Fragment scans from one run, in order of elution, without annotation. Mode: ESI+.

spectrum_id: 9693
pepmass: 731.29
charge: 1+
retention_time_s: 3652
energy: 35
m/z	Relative intensity
576.18	107
608.17	194
613.24	45
655.16	41
687.27	60
698.64	78
699.32	999
$$$$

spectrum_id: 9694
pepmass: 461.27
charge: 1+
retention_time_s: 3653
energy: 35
m/z	Relative intensity
335.26	324
363.21	166
387.23	180
403.36	116
426.29	129
443.26	999
444.44	208
446.33	173
449.61	158
453.03	120
$$$$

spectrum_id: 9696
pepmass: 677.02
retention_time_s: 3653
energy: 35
m/z	Relative intensity
515.25	224
614.29	377
621.97	260
630.70	238
632.70	251
635.26	263
641.46	343
644.20	398
658.31	999
659.36	631
$$$$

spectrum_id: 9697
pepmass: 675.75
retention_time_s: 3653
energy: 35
m/z	Relative intensity
194.97	377
495.30	491
513.17	531
528.98	375
567.77	412
615.32	421
639.34	720
648.45	607
657.48	999
658.43	581
$$$$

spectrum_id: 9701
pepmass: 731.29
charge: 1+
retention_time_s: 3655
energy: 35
m/z	Relative intensity
576.20	82
608.17	139
613.27	31
655.20	53
681.27	37
699.20	999
$$$$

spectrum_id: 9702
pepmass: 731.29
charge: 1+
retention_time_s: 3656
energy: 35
m/z	Relative intensity
576.21	79
577.24	42
608.18	149
609.16	93
645.23	30
655.25	54
656.30	37
681.23	32
699.22	999
700.22	608
$$$$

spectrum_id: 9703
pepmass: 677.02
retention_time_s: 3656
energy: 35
m/z	Relative intensity
239.25	329
298.08	999
357.75	541
419.03	786
422.67	360
477.37	584
598.77	459
616.17	350
658.29	943
659.28	907
$$$$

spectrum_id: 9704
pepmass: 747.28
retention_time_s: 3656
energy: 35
m/z	Relative intensity
594.35	226
610.14	106
611.72	111
624.08	220
643.18	63
671.27	72
697.19	108
713.12	44
715.21	999
729.03	339
$$$$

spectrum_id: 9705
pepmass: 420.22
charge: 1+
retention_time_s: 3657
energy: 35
m/z	Relative intensity
136.98	999
230.98	390
247.02	181
248.90	567
284.06	279
339.22	172
341.51	187
357.15	663
374.34	189
402.20	412
$$$$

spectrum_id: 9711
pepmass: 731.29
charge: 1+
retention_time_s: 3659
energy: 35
m/z	Relative intensity
576.18	81
608.15	139
655.29	52
681.20	36
699.19	999
$$$$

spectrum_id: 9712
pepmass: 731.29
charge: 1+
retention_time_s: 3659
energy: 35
m/z	Relative intensity
576.25	64
608.18	148
655.31	48
681.21	34
699.24	999
700.26	181
$$$$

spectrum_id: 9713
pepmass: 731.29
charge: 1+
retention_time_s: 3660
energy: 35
m/z	Relative intensity
577.22	60
608.32	39
609.24	123
610.17	42
656.28	43
682.24	35
699.56	96
700.25	999
701.19	375
$$$$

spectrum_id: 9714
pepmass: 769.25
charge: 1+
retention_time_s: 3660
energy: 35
m/z	Relative intensity
683.28	122
693.19	233
725.25	401
737.14	999
751.19	42
$$$$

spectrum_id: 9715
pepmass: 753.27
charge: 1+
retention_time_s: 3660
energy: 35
m/z	Relative intensity
465.27	36
667.25	77
677.26	132
709.34	90
721.19	999
$$$$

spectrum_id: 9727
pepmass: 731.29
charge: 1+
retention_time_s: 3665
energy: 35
m/z	Relative intensity
576.16	67
608.16	145
609.22	42
655.23	51
681.26	31
699.18	999
700.20	318
$$$$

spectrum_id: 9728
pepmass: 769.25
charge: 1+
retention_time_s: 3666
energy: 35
m/z	Relative intensity
683.28	110
693.29	254
725.23	388
737.18	999
751.20	38
$$$$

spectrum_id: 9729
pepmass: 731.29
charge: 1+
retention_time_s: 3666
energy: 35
m/z	Relative intensity
577.30	52
608.46	45
609.28	109
656.29	44
682.20	34
700.21	999
701.15	185
$$$$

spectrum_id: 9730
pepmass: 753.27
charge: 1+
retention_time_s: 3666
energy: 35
m/z	Relative intensity
465.11	33
667.25	72
677.29	153
709.38	102
721.22	999
$$$$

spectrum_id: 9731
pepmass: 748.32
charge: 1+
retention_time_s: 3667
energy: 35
m/z	Relative intensity
594.30	96
611.27	43
612.19	81
625.19	64
671.89	66
688.02	58
698.19	161
715.27	230
716.19	999
730.42	104
$$$$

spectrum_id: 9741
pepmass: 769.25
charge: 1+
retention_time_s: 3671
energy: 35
m/z	Relative intensity
683.30	112
693.21	226
725.25	394
737.19	999
751.16	50
$$$$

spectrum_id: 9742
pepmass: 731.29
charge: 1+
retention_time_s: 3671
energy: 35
m/z	Relative intensity
577.20	57
608.33	41
609.21	105
656.29	46
682.17	33
700.17	999
701.25	186
$$$$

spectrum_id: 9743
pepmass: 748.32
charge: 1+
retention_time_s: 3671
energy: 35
m/z	Relative intensity
595.17	93
610.29	128
611.21	135
612.51	159
624.22	95
625.18	148
715.13	265
716.30	999
729.44	105
730.20	260
$$$$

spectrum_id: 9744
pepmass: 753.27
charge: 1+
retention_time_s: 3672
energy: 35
m/z	Relative intensity
465.13	33
667.34	64
677.24	159
709.25	106
721.20	999
$$$$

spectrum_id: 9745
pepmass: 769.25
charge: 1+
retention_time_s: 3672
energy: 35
m/z	Relative intensity
683.26	109
684.29	51
693.26	172
694.31	122
725.26	397
726.31	223
737.17	999
738.18	575
751.16	47
752.24	30
$$$$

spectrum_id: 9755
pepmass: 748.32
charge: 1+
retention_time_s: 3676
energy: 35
m/z	Relative intensity
497.36	77
593.76	92
595.17	78
613.14	81
624.14	91
625.13	178
715.17	231
716.18	999
729.27	75
730.08	239
$$$$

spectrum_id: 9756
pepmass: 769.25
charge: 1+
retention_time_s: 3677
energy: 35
m/z	Relative intensity
683.25	108
684.21	101
693.15	159
694.24	196
725.24	250
726.20	383
737.19	688
738.19	999
751.18	39
752.25	43
$$$$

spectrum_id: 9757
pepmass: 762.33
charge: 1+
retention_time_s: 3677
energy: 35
m/z	Relative intensity
699.06	40
731.05	999
$$$$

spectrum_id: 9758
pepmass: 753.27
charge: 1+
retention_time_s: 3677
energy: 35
m/z	Relative intensity
465.15	54
667.29	84
668.38	51
677.23	161
678.36	163
709.27	127
710.42	93
721.26	999
722.24	938
735.33	38
$$$$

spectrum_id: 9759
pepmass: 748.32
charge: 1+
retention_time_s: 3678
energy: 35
m/z	Relative intensity
595.83	228
613.40	77
626.30	446
673.14	129
703.45	81
713.22	322
716.50	280
717.24	999
730.52	211
731.52	135
$$$$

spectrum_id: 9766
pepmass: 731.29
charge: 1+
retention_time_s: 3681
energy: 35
m/z	Relative intensity
576.16	72
608.15	146
613.30	34
655.20	52
681.15	39
699.18	999
$$$$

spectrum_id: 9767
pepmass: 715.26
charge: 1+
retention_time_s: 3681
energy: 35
m/z	Relative intensity
385.12	94
671.17	999
697.19	715
$$$$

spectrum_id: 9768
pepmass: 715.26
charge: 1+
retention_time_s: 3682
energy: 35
m/z	Relative intensity
385.11	42
386.12	38
653.12	36
654.12	34
671.21	407
672.19	927
697.13	588
698.18	999
$$$$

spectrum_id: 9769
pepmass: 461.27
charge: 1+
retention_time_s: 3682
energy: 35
m/z	Relative intensity
159.28	279
301.25	207
333.05	311
335.51	251
344.31	225
419.07	212
425.30	370
431.43	224
443.23	999
447.29	325
$$$$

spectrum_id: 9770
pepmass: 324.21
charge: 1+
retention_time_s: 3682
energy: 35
m/z	Relative intensity
212.07	33
268.10	999
$$$$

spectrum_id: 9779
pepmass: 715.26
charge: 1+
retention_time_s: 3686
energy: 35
m/z	Relative intensity
385.18	76
671.15	999
697.22	842
$$$$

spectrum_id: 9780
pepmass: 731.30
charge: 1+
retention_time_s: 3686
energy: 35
m/z	Relative intensity
576.26	73
608.13	153
609.22	66
613.29	30
655.25	61
681.23	34
686.74	31
687.35	84
699.20	999
713.17	41
$$$$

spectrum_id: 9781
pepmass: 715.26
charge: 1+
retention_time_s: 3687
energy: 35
m/z	Relative intensity
385.14	97
386.16	53
671.23	503
672.22	999
697.20	560
698.20	776
$$$$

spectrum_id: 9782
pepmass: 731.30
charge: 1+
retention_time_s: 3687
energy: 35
m/z	Relative intensity
576.18	61
577.28	63
608.11	198
609.19	109
655.27	57
682.28	45
688.27	99
699.21	999
700.24	744
714.16	50
$$$$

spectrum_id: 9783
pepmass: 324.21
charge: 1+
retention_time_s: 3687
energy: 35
m/z	Relative intensity
268.10	999
$$$$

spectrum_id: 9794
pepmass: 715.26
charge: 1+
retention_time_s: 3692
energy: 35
m/z	Relative intensity
385.16	66
671.15	999
697.16	685
$$$$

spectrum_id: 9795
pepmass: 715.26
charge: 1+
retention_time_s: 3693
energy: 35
m/z	Relative intensity
365.14	31
385.15	79
386.21	54
671.26	745
672.27	999
697.19	755
698.28	918
$$$$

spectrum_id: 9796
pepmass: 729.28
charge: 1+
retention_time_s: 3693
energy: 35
m/z	Relative intensity
607.76	104
608.36	999
685.35	41
697.24	81
$$$$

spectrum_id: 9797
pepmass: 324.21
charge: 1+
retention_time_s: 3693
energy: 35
m/z	Relative intensity
212.12	35
268.13	999
$$$$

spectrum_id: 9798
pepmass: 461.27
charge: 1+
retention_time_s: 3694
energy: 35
m/z	Relative intensity
335.38	84
363.22	74
373.41	91
375.15	82
387.22	102
389.16	184
419.33	132
425.23	175
443.08	999
444.59	120
$$$$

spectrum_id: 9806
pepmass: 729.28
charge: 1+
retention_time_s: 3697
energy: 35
m/z	Relative intensity
608.23	999
685.43	64
697.15	137
$$$$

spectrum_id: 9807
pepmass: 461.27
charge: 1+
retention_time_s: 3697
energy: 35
m/z	Relative intensity
286.90	55
328.85	56
331.56	54
335.33	151
353.31	117
415.22	163
427.28	94
443.19	999
444.56	67
461.03	75
$$$$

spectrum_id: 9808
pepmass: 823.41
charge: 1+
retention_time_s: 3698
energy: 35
m/z	Relative intensity
457.14	620
567.49	999
702.24	428
704.04	279
734.47	290
743.96	679
753.20	302
786.53	374
804.64	959
805.32	495
$$$$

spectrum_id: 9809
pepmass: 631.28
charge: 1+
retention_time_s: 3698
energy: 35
m/z	Relative intensity
599.28	999
$$$$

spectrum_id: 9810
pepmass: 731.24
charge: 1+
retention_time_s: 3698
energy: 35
m/z	Relative intensity
576.22	121
608.20	244
609.22	501
610.35	204
655.26	63
681.41	60
686.44	77
687.22	488
699.12	999
713.26	263
$$$$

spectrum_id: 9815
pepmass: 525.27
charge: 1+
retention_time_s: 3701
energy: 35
m/z	Relative intensity
259.34	93
277.28	999
393.32	94
445.22	663
463.11	419
465.53	88
480.06	110
483.19	102
489.13	545
507.11	582
$$$$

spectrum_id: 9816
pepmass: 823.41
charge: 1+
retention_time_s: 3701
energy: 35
m/z	Relative intensity
547.71	935
560.96	675
643.43	999
688.38	656
696.47	796
708.98	558
734.01	843
748.70	854
759.30	667
813.76	683
$$$$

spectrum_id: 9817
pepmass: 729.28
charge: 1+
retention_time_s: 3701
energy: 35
m/z	Relative intensity
608.20	999
697.22	135
$$$$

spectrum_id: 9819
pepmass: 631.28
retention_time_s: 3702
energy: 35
m/z	Relative intensity
451.17	38
599.29	999
613.23	63
$$$$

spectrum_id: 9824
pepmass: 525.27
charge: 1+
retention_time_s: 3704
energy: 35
m/z	Relative intensity
259.27	53
277.20	696
367.14	64
445.25	999
462.62	54
463.24	272
471.39	61
489.13	434
506.58	83
507.21	384
$$$$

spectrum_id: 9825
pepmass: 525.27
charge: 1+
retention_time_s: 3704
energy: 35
m/z	Relative intensity
209.24	171
277.19	270
278.23	407
368.41	111
446.27	999
464.21	270
490.04	812
507.52	368
508.19	579
517.51	110
$$$$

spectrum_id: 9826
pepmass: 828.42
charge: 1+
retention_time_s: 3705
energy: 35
m/z	Relative intensity
233.10	153
325.94	194
469.12	283
485.55	287
742.81	182
783.85	164
784.65	233
792.06	225
793.06	999
793.66	264
$$$$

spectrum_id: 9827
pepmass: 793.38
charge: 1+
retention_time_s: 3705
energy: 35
m/z	Relative intensity
305.24	330
325.23	278
335.41	250
361.19	226
397.36	230
415.32	656
433.29	999
451.26	801
469.19	887
613.44	314
$$$$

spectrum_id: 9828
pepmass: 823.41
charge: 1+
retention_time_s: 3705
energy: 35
m/z	Relative intensity
453.62	466
563.37	466
597.43	550
660.79	660
732.51	517
777.24	521
787.04	999
804.48	466
805.39	478
807.68	673
$$$$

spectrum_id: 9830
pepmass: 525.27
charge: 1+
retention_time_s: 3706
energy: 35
m/z	Relative intensity
175.03	30
259.31	44
277.14	999
355.15	36
367.20	42
445.22	979
463.16	338
471.23	55
489.07	716
507.06	636
$$$$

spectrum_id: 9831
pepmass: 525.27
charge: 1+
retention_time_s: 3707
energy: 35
m/z	Relative intensity
277.11	432
278.13	520
365.09	58
446.17	999
464.14	394
472.21	148
490.09	660
507.44	94
508.11	604
516.79	65
$$$$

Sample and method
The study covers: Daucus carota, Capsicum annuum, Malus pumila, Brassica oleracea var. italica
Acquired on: LTQ-FT (Thermo Fisher Scientific)
Sample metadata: tissue: shoot; organism: Brassica rapa var. pekinensis; isolate: KDRI2022_SE62_KP005
Dataset: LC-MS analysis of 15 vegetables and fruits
